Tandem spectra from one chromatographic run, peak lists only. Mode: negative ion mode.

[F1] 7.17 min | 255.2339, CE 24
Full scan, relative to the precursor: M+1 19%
#m/z|INTENSITY
253.2179|2
255.2335|100

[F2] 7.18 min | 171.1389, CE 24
#m/z|INTENSITY
50.0498|6
59.0124|9
89.0233|15
103.9561|11
127.1119|26
154.9473|11
171.1386|100

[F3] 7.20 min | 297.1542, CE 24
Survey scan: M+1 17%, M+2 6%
#m/z|INTENSITY
106.1187|3
144.9354|2
285.9491|3
297.1538|100

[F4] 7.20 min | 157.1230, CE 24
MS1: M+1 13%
#m/z|INTENSITY
57.9742|7
59.0124|8
98.9380|7
100.9326|30
113.0962|5
113.9252|24
115.9196|100
116.9273|5
157.1227|71

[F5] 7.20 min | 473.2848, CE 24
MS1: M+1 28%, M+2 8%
#m/z|INTENSITY
69.8837|5
265.2514|8
287.2577|6
310.1918|6
319.8269|7
440.0836|7
473.2842|100

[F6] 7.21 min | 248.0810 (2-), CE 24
#m/z|INTENSITY
132.7650|19
182.7294|25
248.0812|100
273.2972|18

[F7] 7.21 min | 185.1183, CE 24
#m/z|INTENSITY
83.0235|18
115.9198|46
143.8959|21
153.8273|20
183.1381|28
185.1179|100

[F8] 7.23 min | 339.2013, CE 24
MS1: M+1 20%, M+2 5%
#m/z|INTENSITY
92.0720|1
137.8347|1
167.1089|1
183.0115|2
339.2007|100

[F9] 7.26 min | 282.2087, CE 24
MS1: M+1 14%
#m/z|INTENSITY
52.0811|22
56.9218|21
59.0620|24
114.0307|27
128.8625|26
264.1974|49
282.2078|100

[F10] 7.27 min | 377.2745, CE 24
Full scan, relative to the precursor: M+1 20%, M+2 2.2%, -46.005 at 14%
#m/z|INTENSITY
50.3378|53
51.4837|61
58.1135|62
61.9870|72
92.0721|100
95.5876|72
151.0680|81
235.6526|85

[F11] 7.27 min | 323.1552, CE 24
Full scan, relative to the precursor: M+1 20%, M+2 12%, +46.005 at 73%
#m/z|INTENSITY
51.9911|16
152.0301|23
167.0855|19
191.0567|27
323.1537|100

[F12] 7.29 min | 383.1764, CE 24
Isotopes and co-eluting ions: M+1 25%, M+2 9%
#m/z|INTENSITY
51.0405|6
59.0125|100
107.9787|8
323.1545|19
361.1477|9

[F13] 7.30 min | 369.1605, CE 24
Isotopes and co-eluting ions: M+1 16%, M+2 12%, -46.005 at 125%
#m/z|INTENSITY
57.9244|87
61.9869|89
67.0500|84
237.8368|91
288.8853|89
353.6948|100

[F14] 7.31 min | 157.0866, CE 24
#m/z|INTENSITY
57.9744|6
59.0124|10
98.9380|5
100.9324|28
113.0960|9
113.9253|22
115.9197|100
116.9274|8
157.0864|19

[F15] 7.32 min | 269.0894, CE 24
#m/z|INTENSITY
59.0126|100
137.8175|14
221.9808|16
237.8714|15
267.2335|28

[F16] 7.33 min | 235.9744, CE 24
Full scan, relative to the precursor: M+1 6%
#m/z|INTENSITY
59.0125|100
92.0749|5
191.9845|5

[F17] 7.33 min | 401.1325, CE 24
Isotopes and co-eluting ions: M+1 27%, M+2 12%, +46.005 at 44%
#m/z|INTENSITY
91.6916|22
95.5273|21
117.6676|17
186.6268|18
204.5984|19
269.0357|100
367.6745|20

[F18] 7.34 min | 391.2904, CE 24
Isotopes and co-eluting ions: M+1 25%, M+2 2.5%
#m/z|INTENSITY
59.0125|100

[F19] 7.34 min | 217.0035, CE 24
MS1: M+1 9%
#m/z|INTENSITY
59.0125|100
61.9870|12
63.9646|6
82.9846|10
109.0616|8
136.1571|8
171.8856|14
174.9923|59
183.8460|8
215.0103|13
217.0032|42

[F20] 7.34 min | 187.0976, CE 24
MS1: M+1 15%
#m/z|INTENSITY
59.0125|24
100.9324|12
109.0026|11
115.9195|21
125.0962|100
143.0200|11
159.0144|67
160.9767|26
185.1190|23
185.1546|56
187.0971|81

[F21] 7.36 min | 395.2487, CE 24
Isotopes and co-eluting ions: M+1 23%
#m/z|INTENSITY
56.9727|9
58.0358|11
59.0124|22
61.9870|21
92.0757|15
203.0915|11
261.0732|13
311.1692|49
343.8566|12
372.6800|13
395.2473|100

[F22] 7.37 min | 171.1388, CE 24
#m/z|INTENSITY
63.9897|10
75.9921|7
89.0230|12
92.0710|9
92.0762|14
127.1124|22
154.9473|16
168.9883|11
169.0861|11
169.1226|14
171.1384|100

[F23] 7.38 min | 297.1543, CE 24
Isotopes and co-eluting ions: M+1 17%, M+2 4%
#m/z|INTENSITY
51.0747|2
59.0126|2
61.0840|2
63.0324|2
297.1538|100

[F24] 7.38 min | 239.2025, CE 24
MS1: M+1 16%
#m/z|INTENSITY
59.0124|14
61.9869|8
92.0752|7
116.9274|6
133.1523|3
194.9058|7
228.9739|3
239.2022|100

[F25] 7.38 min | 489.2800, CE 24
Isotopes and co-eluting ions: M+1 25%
#m/z|INTENSITY
111.1032|10
283.1114|100
284.1165|15
355.3603|9

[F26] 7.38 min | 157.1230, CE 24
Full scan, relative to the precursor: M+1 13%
#m/z|INTENSITY
57.9744|7
59.0124|8
98.9378|7
100.9326|30
113.0965|5
113.9253|20
115.9197|100
116.9270|5
157.1228|62

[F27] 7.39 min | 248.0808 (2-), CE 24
#m/z|INTENSITY
51.5542|15
52.0620|16
65.4912|14
65.5193|13
67.8348|14
71.1563|18
144.3674|17
201.2775|18
248.0810|100
462.4818|18

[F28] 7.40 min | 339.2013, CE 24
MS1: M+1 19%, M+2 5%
#m/z|INTENSITY
69.0714|1
183.0121|1
189.8728|1
316.3479|1
318.8513|1
339.2007|100

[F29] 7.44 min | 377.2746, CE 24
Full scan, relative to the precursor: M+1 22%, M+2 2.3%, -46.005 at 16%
#m/z|INTENSITY
57.3842|73
60.7706|86
75.2463|65
77.1427|84
80.7724|75
85.1088|90
85.5942|77
90.6572|89
111.2858|93
185.6005|84
186.5370|100
322.8897|99

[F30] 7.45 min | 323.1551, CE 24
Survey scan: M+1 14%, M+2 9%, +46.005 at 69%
#m/z|INTENSITY
51.2371|19
51.4219|20
57.3105|22
74.7503|25
76.5875|22
84.5984|24
92.3931|26
180.1055|27
191.0565|31
323.1559|100

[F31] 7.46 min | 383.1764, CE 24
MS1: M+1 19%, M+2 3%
#m/z|INTENSITY
52.9089|9
59.0125|100
61.9870|11
69.8922|10
124.0220|9
132.9763|9
196.8666|9
323.1536|23
376.0800|9

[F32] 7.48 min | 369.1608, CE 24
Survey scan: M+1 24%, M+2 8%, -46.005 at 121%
#m/z|INTENSITY
54.1260|85
55.4625|80
61.9869|80
62.0215|76
234.6418|100
260.1554|91

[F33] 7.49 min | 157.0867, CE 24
#m/z|INTENSITY
57.9744|7
59.0125|11
98.9379|8
100.9324|31
113.0962|5
113.9252|26
115.9197|100
157.0867|18

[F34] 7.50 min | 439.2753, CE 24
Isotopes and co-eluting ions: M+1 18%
#m/z|INTENSITY
55.8982|12
92.0733|32
114.9667|14
184.1137|14
204.2501|18
235.7448|16
309.0384|17
392.7798|17
396.0405|17
439.2747|100

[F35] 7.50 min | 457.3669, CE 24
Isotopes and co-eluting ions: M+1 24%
#m/z|INTENSITY
59.0124|100
60.0659|27
102.0547|99
167.8236|27
298.3413|28
310.0831|29
329.2106|28

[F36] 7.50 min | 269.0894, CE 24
#m/z|INTENSITY
59.0126|100
95.9552|15
267.2335|19

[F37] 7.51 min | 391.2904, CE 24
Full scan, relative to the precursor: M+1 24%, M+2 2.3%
#m/z|INTENSITY
59.0126|100

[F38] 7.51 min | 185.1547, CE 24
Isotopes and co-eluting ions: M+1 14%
#m/z|INTENSITY
85.1218|9
89.8908|10
92.0749|24
97.0150|9
100.9329|11
115.9195|33
116.9278|13
141.1711|9
159.0140|14
185.1541|100

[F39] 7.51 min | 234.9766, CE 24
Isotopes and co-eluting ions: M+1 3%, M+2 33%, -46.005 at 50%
#m/z|INTENSITY
59.0126|100
191.9837|7
207.9525|6

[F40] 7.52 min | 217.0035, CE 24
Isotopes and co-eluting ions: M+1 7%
#m/z|INTENSITY
59.0125|100
61.9870|16
130.0737|10
171.8850|17
174.9922|78
215.0097|20
217.0033|73

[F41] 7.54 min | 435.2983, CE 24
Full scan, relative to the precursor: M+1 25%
#m/z|INTENSITY
56.6209|6
58.1925|6
59.0125|100
62.4029|6
69.7768|6
201.0552|8
248.5440|9
406.2697|9

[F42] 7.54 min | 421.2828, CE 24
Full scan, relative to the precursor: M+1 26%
#m/z|INTENSITY
58.7002|60
82.7103|64
123.9934|71
135.1226|83
180.3091|63
339.2017|100

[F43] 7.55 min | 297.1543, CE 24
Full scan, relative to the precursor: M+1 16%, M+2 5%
#m/z|INTENSITY
154.8581|3
238.9752|3
297.1539|100

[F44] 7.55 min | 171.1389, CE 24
#m/z|INTENSITY
59.0125|19
61.9871|10
83.0239|14
89.0231|24
127.1117|30
153.0919|8
154.9464|13
155.8212|8
167.9964|8
171.1386|100

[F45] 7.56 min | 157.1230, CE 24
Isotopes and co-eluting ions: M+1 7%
#m/z|INTENSITY
59.0126|12
98.9380|8
100.9325|30
113.0962|6
113.9253|21
115.9197|100
116.9277|6
157.1228|71

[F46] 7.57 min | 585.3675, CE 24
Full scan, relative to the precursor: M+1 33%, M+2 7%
#m/z|INTENSITY
73.0636|47
83.0489|100
145.0498|51
152.1065|45
218.9723|42
377.3557|43
585.3602|55

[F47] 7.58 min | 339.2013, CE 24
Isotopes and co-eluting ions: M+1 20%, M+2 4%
#m/z|INTENSITY
95.7364|1
99.1936|1
129.5578|1
135.4813|1
177.2701|1
194.3568|1
339.2009|100

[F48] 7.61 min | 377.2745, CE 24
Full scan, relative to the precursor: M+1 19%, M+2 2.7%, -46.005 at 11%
#m/z|INTENSITY
78.9057|72
92.0754|100
122.0835|77
275.2830|76

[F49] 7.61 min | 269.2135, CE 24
#m/z|INTENSITY
59.0125|68
68.0940|11
80.0243|10
82.9181|11
267.2330|16
269.2135|100

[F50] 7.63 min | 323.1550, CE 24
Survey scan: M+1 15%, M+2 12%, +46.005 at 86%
#m/z|INTENSITY
191.0564|44
217.8897|18
229.9266|17
250.8573|15
304.1311|17
323.1545|100

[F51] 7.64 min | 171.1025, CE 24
#m/z|INTENSITY
59.0125|7
83.0237|10
89.0232|8
92.0757|11
98.1028|7
125.0962|8
125.8918|9
127.1117|19
129.8366|7
153.0915|9
154.9467|11
169.0872|9
171.1022|100

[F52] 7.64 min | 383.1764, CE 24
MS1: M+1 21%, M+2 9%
#m/z|INTENSITY
59.0126|100
60.0557|7
61.9870|7
72.0075|6
94.1006|7
176.2101|8
323.1558|33

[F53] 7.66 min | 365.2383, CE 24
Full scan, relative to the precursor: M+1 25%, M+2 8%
#m/z|INTENSITY
59.8898|7
85.0102|10
92.0734|8
96.9588|9
199.1525|9
235.8929|11
289.0735|10
365.2374|100

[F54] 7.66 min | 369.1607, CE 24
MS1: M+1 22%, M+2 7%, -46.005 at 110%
#m/z|INTENSITY
50.2505|73
103.5181|100
189.1449|87
231.2808|85

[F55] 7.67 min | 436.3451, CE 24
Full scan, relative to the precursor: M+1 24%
#m/z|INTENSITY
56.0358|21
59.0124|100
63.0502|19
65.0013|22
67.9514|22
79.0803|23
103.0661|25
235.7792|24
360.3051|25

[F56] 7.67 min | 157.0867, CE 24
#m/z|INTENSITY
57.9743|5
59.0124|8
100.9324|24
113.0962|4
113.9253|20
115.9197|100
157.0865|22

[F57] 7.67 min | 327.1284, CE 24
#m/z|INTENSITY
116.9277|4
183.0119|4
325.1853|100
327.1273|7

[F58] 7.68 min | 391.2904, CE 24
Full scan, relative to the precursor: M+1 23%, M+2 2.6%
#m/z|INTENSITY
59.0126|100

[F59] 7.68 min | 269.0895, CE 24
#m/z|INTENSITY
59.0125|100
63.0058|15
72.9284|13
92.0770|21
113.0983|14
135.8850|14

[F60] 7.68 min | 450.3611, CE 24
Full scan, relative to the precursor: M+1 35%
#m/z|INTENSITY
56.9531|9
59.0126|100
74.0468|9
92.0760|11
205.7988|13

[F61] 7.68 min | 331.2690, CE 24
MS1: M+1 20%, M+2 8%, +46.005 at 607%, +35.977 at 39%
#m/z|INTENSITY
54.9922|22
72.1009|27
150.9344|33
186.0074|31
275.9084|32
331.2679|100

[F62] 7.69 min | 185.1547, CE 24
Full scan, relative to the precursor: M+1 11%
#m/z|INTENSITY
59.0123|15
61.9868|18
83.0237|12
92.0739|19
100.9325|13
105.0213|13
115.9198|27
183.1399|16
185.1543|100

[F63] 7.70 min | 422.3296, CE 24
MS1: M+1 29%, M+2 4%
#m/z|INTENSITY
61.9869|47
69.0473|33
113.8379|38
299.0854|41
339.2005|100

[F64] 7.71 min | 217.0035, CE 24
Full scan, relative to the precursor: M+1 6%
#m/z|INTENSITY
59.0125|100
61.9870|9
81.9490|8
171.8853|14
174.9926|45
215.0090|20
217.0032|48

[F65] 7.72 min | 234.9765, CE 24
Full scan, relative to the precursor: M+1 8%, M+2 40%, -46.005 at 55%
#m/z|INTENSITY
59.0125|100
191.9838|7
207.9517|4
233.1553|4

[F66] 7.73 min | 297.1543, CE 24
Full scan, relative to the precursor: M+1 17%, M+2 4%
#m/z|INTENSITY
80.0831|2
92.9486|2
183.0121|3
223.0001|3
223.0204|3
281.9235|3
297.1539|100

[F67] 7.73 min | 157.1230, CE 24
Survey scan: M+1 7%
#m/z|INTENSITY
57.9743|7
59.0125|8
89.0232|5
98.9378|9
100.9324|32
113.0963|6
113.9252|21
115.9197|100
157.1228|63

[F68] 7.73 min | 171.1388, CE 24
#m/z|INTENSITY
58.0832|7
83.0238|12
89.0229|15
117.1020|10
125.0963|11
127.0758|12
127.1121|26
154.9465|18
168.8536|10
171.1389|100

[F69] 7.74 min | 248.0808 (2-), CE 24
#m/z|INTENSITY
57.6717|13
74.6517|12
82.2660|14
86.1704|13
87.9445|13
99.0283|19
139.2687|14
214.2833|15
248.0799|100
261.2737|15
381.2823|17
450.5935|15

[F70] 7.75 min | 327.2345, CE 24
#m/z|INTENSITY
325.1854|100

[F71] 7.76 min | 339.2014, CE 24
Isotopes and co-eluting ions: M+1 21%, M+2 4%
#m/z|INTENSITY
183.0136|2
294.7364|1
339.2009|100

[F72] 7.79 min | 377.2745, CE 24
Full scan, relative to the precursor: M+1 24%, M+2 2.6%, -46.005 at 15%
#m/z|INTENSITY
59.0412|94
64.9777|100
74.0110|95
91.0871|94

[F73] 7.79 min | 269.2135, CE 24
#m/z|INTENSITY
59.0125|74
75.9114|10
80.0434|9
90.8868|11
110.8730|12
236.0307|11
269.2136|100

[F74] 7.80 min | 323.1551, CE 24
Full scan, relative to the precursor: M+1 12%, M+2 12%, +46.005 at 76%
#m/z|INTENSITY
64.0282|11
120.1572|15
320.1193|15
323.1544|100

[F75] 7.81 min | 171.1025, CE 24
#m/z|INTENSITY
59.0124|12
61.9870|15
89.0233|32
92.0717|15
92.0770|15
125.8918|11
127.1119|34
171.1018|100

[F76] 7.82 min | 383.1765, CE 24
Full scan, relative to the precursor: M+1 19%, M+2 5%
#m/z|INTENSITY
56.0639|7
59.0125|100
60.0042|6
94.1280|8
229.9068|8
246.2961|9
296.0068|8
323.1553|18
343.8867|11

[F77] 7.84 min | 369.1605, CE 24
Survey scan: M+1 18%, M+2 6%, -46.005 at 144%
#m/z|INTENSITY
51.3391|75
55.5223|85
55.5388|79
69.2893|96
128.0529|86
156.9373|100

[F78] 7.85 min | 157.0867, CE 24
#m/z|INTENSITY
57.9743|5
59.0124|7
98.9379|8
99.9246|5
100.9325|31
113.0961|5
113.9251|26
115.9197|100
116.9273|4
157.0866|17

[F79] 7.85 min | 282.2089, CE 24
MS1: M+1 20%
#m/z|INTENSITY
66.9840|28
279.6896|35
282.2095|100

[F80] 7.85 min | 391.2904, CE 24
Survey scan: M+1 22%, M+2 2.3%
#m/z|INTENSITY
59.0125|100

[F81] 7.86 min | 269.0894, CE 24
#m/z|INTENSITY
53.9766|10
59.0126|100
92.0749|32
109.0974|13
209.0652|18
267.2339|34

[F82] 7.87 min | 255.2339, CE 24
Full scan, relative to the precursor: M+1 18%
#m/z|INTENSITY
253.2182|1
255.2335|100

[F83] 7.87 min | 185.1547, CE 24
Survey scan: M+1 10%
#m/z|INTENSITY
59.0125|10
67.8853|8
92.0762|10
115.9197|30
141.0913|15
185.1544|100

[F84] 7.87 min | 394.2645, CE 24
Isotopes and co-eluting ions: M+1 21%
#m/z|INTENSITY
54.0597|7
59.0125|100
61.9869|28
311.1691|15
325.1843|15
344.1712|9

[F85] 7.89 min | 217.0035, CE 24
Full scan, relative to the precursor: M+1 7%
#m/z|INTENSITY
52.9463|8
59.0125|100
61.9870|22
69.9285|9
79.8705|8
90.8837|8
92.0761|10
114.9816|12
171.8848|26
174.9916|61
215.0100|22
217.0029|53

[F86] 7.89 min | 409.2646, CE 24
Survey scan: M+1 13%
#m/z|INTENSITY
89.9768|15
325.1847|61
378.6863|21
409.2648|100

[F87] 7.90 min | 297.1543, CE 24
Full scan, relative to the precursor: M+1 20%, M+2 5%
#m/z|INTENSITY
51.9007|2
61.9871|2
63.0717|2
183.0127|3
229.9402|2
297.1537|100

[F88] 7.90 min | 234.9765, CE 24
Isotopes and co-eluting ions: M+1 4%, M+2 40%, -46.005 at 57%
#m/z|INTENSITY
59.0125|100
191.9845|10
207.9520|5
233.1549|5

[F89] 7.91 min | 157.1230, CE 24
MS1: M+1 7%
#m/z|INTENSITY
57.9743|8
59.0124|9
89.0234|5
98.9379|6
100.9325|28
113.0960|6
113.9251|24
115.9197|100
116.9275|6
157.1227|67

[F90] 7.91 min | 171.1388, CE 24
#m/z|INTENSITY
53.9909|7
83.0236|14
89.0232|14
127.0752|10
127.1119|20
154.9467|15
171.1387|100

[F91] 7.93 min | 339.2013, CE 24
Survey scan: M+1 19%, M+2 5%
#m/z|INTENSITY
53.8939|1
53.9192|1
61.9868|1
72.0510|1
337.1870|2
339.2008|100

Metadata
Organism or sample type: Homo sapiens
Acquired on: Thermo Q Exactive Orbitrap
Material: cultured cells
Genotype: IFITM3 overexpression
Strain: THP1
Sample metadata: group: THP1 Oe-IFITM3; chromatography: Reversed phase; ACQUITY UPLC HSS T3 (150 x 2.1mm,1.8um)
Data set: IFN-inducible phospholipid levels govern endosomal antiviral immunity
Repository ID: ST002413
